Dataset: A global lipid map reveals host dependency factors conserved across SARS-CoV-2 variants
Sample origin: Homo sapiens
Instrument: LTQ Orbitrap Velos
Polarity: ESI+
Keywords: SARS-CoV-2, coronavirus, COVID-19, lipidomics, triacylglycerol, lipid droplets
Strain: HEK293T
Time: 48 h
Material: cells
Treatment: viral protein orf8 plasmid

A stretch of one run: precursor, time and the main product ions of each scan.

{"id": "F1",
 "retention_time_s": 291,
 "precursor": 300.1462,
 "peakList": {"300.146": 100, "282.246": 2, "270.010": 1, "259.114": 1, "259.084": 1, "239.221": 4, "238.218": 4, "230.884": 1, "199.928": 1, "182.867": 1, "139.835": 1, "131.012": 1, "123.910": 1, "111.877": 1, "95.099": 1, "90.055": 3}}

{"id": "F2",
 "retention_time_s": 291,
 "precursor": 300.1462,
 "peakList": {"283.163": 13, "282.307": 76, "258.266": 2, "257.204": 2, "238.228": 100, "199.244": 7, "90.099": 15}}

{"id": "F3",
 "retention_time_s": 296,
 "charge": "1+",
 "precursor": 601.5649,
 "peakList": {"592.534": 11, "589.904": 7, "584.209": 11, "583.300": 12, "565.180": 7, "559.313": 5, "556.846": 8, "552.320": 5, "545.135": 5, "543.337": 13, "541.443": 11, "519.291": 22, "510.484": 6, "507.385": 5, "495.248": 6, "486.369": 5, "482.212": 5, "456.342": 7, "328.277": 6, "319.224": 5, "301.243": 100, "165.198": 5}}

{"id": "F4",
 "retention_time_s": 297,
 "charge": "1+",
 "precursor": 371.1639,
 "peakList": {"355.294": 21, "354.401": 43, "353.351": 45, "343.261": 7, "339.231": 11, "312.326": 24, "311.363": 100, "310.322": 82, "299.298": 7, "278.729": 5, "268.314": 11, "259.239": 98, "255.255": 5, "241.260": 32, "209.157": 9, "147.068": 17, "144.172": 12, "129.024": 36, "111.143": 20, "101.075": 14, "88.902": 6, "85.107": 9}}

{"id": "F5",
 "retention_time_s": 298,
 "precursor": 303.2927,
 "peakList": {"303.292": 40, "242.240": 100, "241.237": 27, "240.233": 13, "220.973": 5}}

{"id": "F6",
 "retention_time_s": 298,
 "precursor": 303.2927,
 "peakList": {"242.242": 87, "241.260": 100, "240.252": 21}}

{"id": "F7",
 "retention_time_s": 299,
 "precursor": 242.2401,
 "peakList": {"225.169": 41, "224.234": 100, "207.233": 54, "189.776": 4, "184.180": 15, "182.131": 20, "144.081": 9, "142.073": 30, "110.106": 5}}

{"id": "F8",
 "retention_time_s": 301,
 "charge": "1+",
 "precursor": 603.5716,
 "peakList": {"592.749": 53, "587.439": 69, "586.494": 41, "585.598": 100, "567.253": 28, "559.205": 27, "556.021": 25, "546.650": 98, "521.362": 38, "520.622": 28, "511.612": 59, "510.333": 97, "492.118": 29, "462.352": 24, "452.928": 43, "442.873": 26, "376.990": 34, "351.315": 24, "303.282": 96, "302.212": 65, "301.349": 47, "265.237": 64}}

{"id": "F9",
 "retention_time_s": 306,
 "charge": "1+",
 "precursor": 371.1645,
 "peakList": {"355.188": 14, "354.281": 27, "353.354": 26, "333.363": 8, "312.286": 8, "311.318": 100, "310.326": 22, "283.204": 5, "277.159": 5, "268.310": 13, "267.304": 7, "259.176": 56, "253.162": 6, "241.265": 6, "228.188": 10, "227.100": 15, "161.176": 7, "147.059": 31, "128.973": 44, "115.102": 8, "111.116": 6, "85.063": 7}}

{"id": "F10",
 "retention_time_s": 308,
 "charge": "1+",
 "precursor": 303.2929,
 "peakList": {"303.291": 19, "242.240": 100, "241.237": 30, "240.233": 16}}

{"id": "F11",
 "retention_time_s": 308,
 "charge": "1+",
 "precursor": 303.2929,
 "peakList": {"242.254": 100, "241.266": 81, "240.270": 23}}

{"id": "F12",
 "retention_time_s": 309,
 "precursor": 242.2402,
 "peakList": {"242.240": 100, "224.165": 2, "207.139": 1, "181.205": 1}}

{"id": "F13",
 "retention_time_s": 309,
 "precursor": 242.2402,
 "peakList": {"225.253": 100, "210.194": 9, "207.113": 48, "206.227": 34, "201.131": 9, "184.142": 40, "183.114": 13, "160.164": 25, "141.178": 19, "137.101": 7, "119.099": 6, "109.100": 8}}

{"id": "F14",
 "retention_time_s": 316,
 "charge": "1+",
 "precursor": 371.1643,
 "peakList": {"355.194": 5, "354.407": 16, "353.412": 23, "352.411": 24, "313.292": 4, "311.359": 16, "310.352": 100, "297.068": 5, "295.340": 4, "283.201": 3, "273.065": 2, "268.337": 26, "266.026": 2, "259.141": 47, "241.215": 9, "227.243": 16, "169.142": 5, "150.000": 3, "147.152": 20, "129.122": 17, "113.079": 3, "111.120": 3}}

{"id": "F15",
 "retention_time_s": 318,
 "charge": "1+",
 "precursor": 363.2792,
 "peakList": {"363.279": 20, "327.303": 2, "302.226": 100, "266.249": 87}}

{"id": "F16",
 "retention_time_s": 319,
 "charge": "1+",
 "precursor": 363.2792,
 "peakList": {"327.326": 12, "302.230": 100, "266.252": 13, "247.072": 3}}

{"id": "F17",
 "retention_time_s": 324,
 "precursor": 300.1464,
 "peakList": {"300.146": 100, "268.266": 1, "177.987": 1, "144.009": 1}}

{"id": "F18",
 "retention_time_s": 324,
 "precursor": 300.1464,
 "peakList": {"283.339": 100, "281.315": 31, "269.328": 6, "247.177": 5, "241.298": 19, "232.171": 19, "226.237": 10, "199.976": 6, "199.256": 14, "198.180": 6, "197.109": 16, "181.157": 4, "129.084": 4, "81.026": 4}}

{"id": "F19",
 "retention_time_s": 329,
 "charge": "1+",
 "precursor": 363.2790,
 "peakList": {"363.279": 16, "327.302": 7, "302.226": 48, "266.249": 100}}

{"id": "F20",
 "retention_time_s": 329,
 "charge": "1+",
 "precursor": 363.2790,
 "peakList": {"327.320": 37, "302.238": 100, "266.249": 27}}

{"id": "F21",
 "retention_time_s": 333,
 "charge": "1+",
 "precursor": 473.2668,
 "peakList": {"464.805": 100, "456.428": 36, "455.400": 97, "438.096": 11, "437.230": 25, "427.342": 16, "416.912": 14, "415.076": 59, "414.246": 20, "413.233": 30, "408.895": 58, "391.437": 11, "388.370": 13, "386.968": 11, "368.202": 14, "343.237": 21, "330.254": 23, "326.264": 16, "319.246": 47, "298.261": 31, "224.908": 17, "170.061": 16}}

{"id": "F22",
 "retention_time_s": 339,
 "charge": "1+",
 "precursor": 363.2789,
 "peakList": {"363.279": 14, "327.303": 10, "302.226": 52, "266.250": 100}}

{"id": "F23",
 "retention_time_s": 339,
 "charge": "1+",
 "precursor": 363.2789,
 "peakList": {"327.344": 36, "302.204": 100, "266.254": 17}}

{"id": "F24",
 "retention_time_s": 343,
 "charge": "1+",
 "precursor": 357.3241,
 "peakList": {"341.100": 5, "339.353": 91, "338.387": 14, "315.250": 6, "312.040": 12, "299.283": 100, "297.269": 6, "283.287": 61, "282.332": 8, "281.191": 3, "280.151": 4, "265.322": 48, "257.280": 3, "247.301": 26, "245.221": 12, "224.168": 3, "221.162": 2, "219.162": 3, "199.062": 5, "168.974": 4, "163.138": 5, "115.120": 9}}

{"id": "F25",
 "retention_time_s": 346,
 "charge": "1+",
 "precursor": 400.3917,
 "peakList": {"383.353": 11, "382.338": 10, "359.212": 2, "341.293": 6, "311.255": 2, "300.203": 13, "299.339": 6, "200.051": 3, "102.085": 100, "88.102": 3}}

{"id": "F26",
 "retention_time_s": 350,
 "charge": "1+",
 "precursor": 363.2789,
 "peakList": {"363.279": 19, "327.302": 10, "302.226": 100, "266.249": 94}}

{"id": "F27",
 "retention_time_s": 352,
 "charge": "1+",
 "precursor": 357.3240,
 "peakList": {"348.819": 10, "338.876": 11, "316.180": 3, "299.296": 100, "282.750": 6, "265.257": 30, "194.145": 3, "137.169": 3, "114.997": 4}}

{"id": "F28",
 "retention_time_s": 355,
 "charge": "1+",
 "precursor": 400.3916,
 "peakList": {"383.314": 5, "382.351": 9, "369.759": 4, "365.434": 2, "364.105": 5, "362.385": 5, "342.169": 2, "339.220": 10, "318.870": 2, "313.355": 5, "300.147": 20, "299.209": 14, "297.303": 5, "256.068": 2, "238.267": 2, "139.973": 2, "110.086": 3, "102.101": 100, "88.124": 3}}

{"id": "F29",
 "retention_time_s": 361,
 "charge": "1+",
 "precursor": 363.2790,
 "peakList": {"363.280": 14, "327.303": 7, "302.226": 100, "266.249": 49}}

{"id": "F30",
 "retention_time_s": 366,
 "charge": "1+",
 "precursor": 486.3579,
 "peakList": {"469.405": 100, "468.387": 11, "432.511": 7, "428.525": 2, "399.260": 36, "371.365": 3, "360.367": 2}}

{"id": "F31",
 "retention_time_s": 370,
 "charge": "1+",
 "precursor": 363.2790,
 "peakList": {"363.280": 13, "327.302": 5, "302.226": 100, "302.176": 2, "266.249": 23}}

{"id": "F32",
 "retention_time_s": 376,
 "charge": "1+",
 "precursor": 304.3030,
 "peakList": {"287.306": 25, "268.225": 6, "258.298": 3, "246.273": 6, "244.199": 16, "239.267": 3, "219.849": 9, "213.032": 9, "190.157": 12, "151.093": 8, "148.846": 5, "124.149": 3, "104.096": 7, "91.054": 100}}

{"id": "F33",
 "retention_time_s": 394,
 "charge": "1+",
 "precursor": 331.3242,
 "peakList": {"270.271": 100, "269.268": 29, "268.264": 15}}

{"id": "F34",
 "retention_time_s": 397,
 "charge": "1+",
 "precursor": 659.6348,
 "peakList": {"642.556": 100, "641.613": 66, "618.616": 13, "606.583": 24, "601.200": 49, "599.276": 24, "583.554": 14, "578.506": 15, "577.273": 25, "567.659": 15, "543.491": 15, "541.230": 26, "539.483": 30, "516.514": 14, "460.525": 30, "442.351": 13, "395.334": 32, "385.307": 17, "377.273": 16, "330.371": 66, "318.183": 15, "268.335": 17}}

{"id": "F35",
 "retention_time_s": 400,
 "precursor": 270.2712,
 "peakList": {"251.799": 9, "233.256": 4, "216.245": 6, "212.265": 100, "185.033": 16, "170.166": 44, "167.115": 7, "158.202": 5, "95.993": 3, "88.044": 7, "72.076": 4}}

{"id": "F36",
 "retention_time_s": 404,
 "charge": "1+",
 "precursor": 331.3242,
 "peakList": {"270.271": 100, "269.268": 33, "268.265": 13, "115.087": 3}}

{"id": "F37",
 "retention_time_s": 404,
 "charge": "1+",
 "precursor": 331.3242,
 "peakList": {"270.306": 44, "269.309": 100}}

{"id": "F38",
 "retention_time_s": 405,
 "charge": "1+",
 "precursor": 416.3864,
 "peakList": {"399.406": 11, "398.392": 14, "381.345": 3, "380.651": 3, "375.340": 4, "372.409": 2, "357.340": 2, "329.325": 100, "328.363": 3, "275.077": 2, "119.119": 6, "88.095": 98}}

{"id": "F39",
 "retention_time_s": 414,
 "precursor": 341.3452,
 "peakList": {"115.095": 11, "114.091": 21, "108.091": 2, "85.072": 44, "84.098": 100}}

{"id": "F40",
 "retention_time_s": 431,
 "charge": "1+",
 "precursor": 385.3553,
 "peakList": {"368.337": 7, "367.448": 12, "353.335": 5, "349.388": 4, "327.335": 100, "326.365": 3, "325.368": 3, "313.297": 2, "299.323": 4, "293.351": 4, "279.295": 5, "268.333": 26, "255.242": 3, "253.155": 2, "249.195": 2, "245.256": 2, "227.154": 4, "211.220": 4, "88.107": 4}}

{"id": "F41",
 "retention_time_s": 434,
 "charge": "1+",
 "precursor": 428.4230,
 "peakList": {"404.321": 2, "365.329": 3, "261.972": 3, "253.238": 3, "251.894": 2, "226.767": 3, "225.039": 4, "191.904": 2, "187.074": 3, "163.810": 3, "149.939": 3, "135.024": 2, "118.055": 3, "112.896": 2, "102.128": 100, "93.023": 3}}

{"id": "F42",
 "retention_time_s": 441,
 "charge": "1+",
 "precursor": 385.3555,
 "peakList": {"368.229": 5, "367.377": 29, "353.229": 3, "339.223": 6, "327.287": 100, "326.206": 6, "324.901": 5, "313.292": 4, "311.151": 12, "303.023": 5, "275.058": 2, "273.000": 5, "270.230": 4, "255.151": 3, "227.192": 5, "157.965": 3, "157.027": 3}}

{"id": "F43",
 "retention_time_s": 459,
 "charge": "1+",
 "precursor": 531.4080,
 "peakList": {"531.408": 3, "513.398": 2, "186.079": 21, "185.078": 37, "184.074": 100, "104.107": 5}}

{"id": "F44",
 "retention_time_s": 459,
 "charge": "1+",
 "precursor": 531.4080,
 "peakList": {"513.467": 30, "512.465": 84, "186.063": 8, "185.059": 33, "184.056": 100}}

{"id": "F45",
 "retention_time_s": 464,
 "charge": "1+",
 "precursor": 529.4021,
 "peakList": {"512.477": 38, "511.465": 52, "185.075": 12, "184.072": 100}}

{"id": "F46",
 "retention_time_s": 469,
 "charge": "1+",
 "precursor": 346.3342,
 "peakList": {"328.295": 54, "310.333": 7, "298.356": 24, "272.283": 100, "271.267": 17, "254.254": 51, "173.161": 9, "172.161": 20, "158.173": 8, "157.185": 25, "156.144": 22, "149.152": 21, "139.102": 8, "135.066": 26, "121.975": 7, "121.083": 18, "111.110": 12, "109.060": 9, "99.110": 9, "97.127": 15, "95.106": 14, "81.000": 9}}

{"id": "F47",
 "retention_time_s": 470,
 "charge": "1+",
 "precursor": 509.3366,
 "peakList": {"509.335": 12, "466.294": 90, "448.284": 2, "368.317": 13, "346.335": 100, "195.003": 4, "164.009": 71, "145.998": 6, "120.967": 51}}

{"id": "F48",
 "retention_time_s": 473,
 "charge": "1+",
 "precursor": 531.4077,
 "peakList": {"531.405": 5, "512.394": 11, "347.339": 2, "186.079": 5, "185.078": 26, "184.074": 100, "105.111": 11, "104.107": 43}}

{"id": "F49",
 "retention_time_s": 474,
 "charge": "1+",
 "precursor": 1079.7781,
 "peakList": {"551.384": 45, "492.310": 100, "146.983": 4, "104.108": 65}}

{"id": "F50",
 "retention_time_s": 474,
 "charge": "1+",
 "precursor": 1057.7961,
 "peakList": {"530.405": 2, "529.402": 100, "511.392": 13, "258.112": 2, "184.074": 71, "104.108": 52}}

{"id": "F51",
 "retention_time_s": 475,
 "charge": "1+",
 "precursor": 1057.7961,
 "peakList": {"632.542": 31, "543.503": 9, "529.761": 100, "528.796": 10, "511.488": 23}}

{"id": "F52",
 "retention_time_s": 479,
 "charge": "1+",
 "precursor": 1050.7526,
 "peakList": {"529.401": 65, "523.365": 3, "522.358": 65, "511.393": 9, "504.347": 9, "258.112": 3, "184.074": 100, "104.107": 77}}

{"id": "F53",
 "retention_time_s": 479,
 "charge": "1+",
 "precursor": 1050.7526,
 "peakList": {"991.635": 2, "632.465": 21, "625.501": 21, "543.420": 8, "536.297": 6, "529.360": 100, "523.430": 2, "522.342": 96, "511.366": 17, "504.339": 14}}

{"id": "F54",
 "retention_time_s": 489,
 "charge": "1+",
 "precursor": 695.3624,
 "peakList": {"677.649": 74, "676.491": 43, "639.555": 17, "637.576": 15, "636.567": 24, "635.407": 100, "632.618": 25, "613.482": 98, "608.428": 17, "597.437": 15, "583.277": 14, "579.572": 27, "549.339": 30, "520.547": 20, "506.551": 66, "477.424": 17, "437.305": 17, "433.767": 19, "415.160": 20, "308.305": 15, "269.274": 17, "184.072": 59}}

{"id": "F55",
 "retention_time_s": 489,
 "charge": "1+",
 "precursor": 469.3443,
 "peakList": {"469.346": 100, "459.914": 5, "450.291": 3, "445.850": 3, "426.301": 3, "413.057": 16, "348.342": 9, "346.335": 14, "315.340": 45, "272.298": 42, "271.291": 5, "254.287": 11, "239.047": 11, "188.028": 3, "180.044": 4, "156.017": 7, "155.011": 83, "121.101": 4, "120.967": 4, "109.101": 3, "105.855": 3, "95.086": 4}}

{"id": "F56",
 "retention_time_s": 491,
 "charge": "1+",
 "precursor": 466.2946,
 "peakList": {"449.372": 20, "448.352": 100, "368.340": 19, "346.391": 53, "255.248": 3, "194.955": 5, "177.026": 2, "121.014": 4}}

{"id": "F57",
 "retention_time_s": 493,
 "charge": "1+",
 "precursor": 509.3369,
 "peakList": {"491.325": 16, "466.309": 97, "465.385": 4, "448.312": 100, "447.326": 4}}

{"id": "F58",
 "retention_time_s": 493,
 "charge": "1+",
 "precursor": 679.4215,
 "peakList": {"662.561": 82, "661.452": 100, "660.282": 7, "401.240": 41, "378.203": 6, "301.211": 6, "219.109": 5}}

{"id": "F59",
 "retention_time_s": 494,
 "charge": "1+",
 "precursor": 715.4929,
 "peakList": {"715.500": 67, "698.462": 17, "697.464": 71, "696.798": 24, "679.738": 38, "660.416": 22, "659.182": 41, "655.643": 30, "641.584": 13, "633.245": 52, "627.480": 19, "615.194": 15, "612.274": 57, "545.513": 21, "541.426": 14, "527.579": 86, "485.148": 13, "459.320": 100, "458.514": 17, "403.126": 16, "235.218": 14, "227.136": 19}}

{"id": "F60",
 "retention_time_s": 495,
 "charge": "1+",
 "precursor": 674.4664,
 "peakList": {"657.501": 36, "656.477": 20, "642.304": 4, "639.431": 29, "616.371": 4, "615.544": 5, "614.800": 3, "612.815": 3, "602.089": 4, "601.232": 69, "600.259": 27, "592.485": 2, "583.426": 16, "545.235": 100, "543.766": 12, "531.410": 2, "527.418": 12, "489.352": 4, "461.419": 2, "379.401": 3}}

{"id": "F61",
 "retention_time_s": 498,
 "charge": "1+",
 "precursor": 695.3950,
 "peakList": {"677.470": 39, "665.708": 44, "664.809": 22, "663.646": 13, "659.354": 48, "639.531": 100, "637.422": 14, "635.471": 35, "613.357": 26, "579.429": 40, "511.568": 9, "507.467": 18, "506.517": 88, "505.529": 24, "502.190": 10, "477.242": 16, "471.294": 15, "438.271": 67, "437.411": 12, "413.261": 9, "403.366": 19, "367.103": 12}}

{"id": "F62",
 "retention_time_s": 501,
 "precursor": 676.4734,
 "peakList": {"659.508": 8, "658.700": 13, "644.489": 4, "641.637": 6, "625.400": 3, "618.523": 5, "617.339": 5, "616.181": 6, "603.484": 5, "602.575": 3, "594.175": 3, "575.558": 3, "573.330": 3, "547.475": 7, "546.717": 5, "491.512": 3, "435.348": 3, "377.367": 3, "361.668": 2, "343.874": 3, "279.268": 2, "184.036": 100}}

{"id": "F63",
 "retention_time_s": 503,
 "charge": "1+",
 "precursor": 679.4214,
 "peakList": {"662.508": 100, "661.451": 59, "660.205": 4, "636.580": 2, "626.516": 2, "621.220": 5, "618.195": 8, "597.416": 4, "574.501": 2, "573.473": 3, "535.469": 2, "491.446": 5, "474.471": 2, "441.335": 2, "402.260": 3, "401.268": 10, "335.355": 4, "324.243": 2, "291.305": 3, "219.198": 3, "184.070": 3, "177.118": 2}}
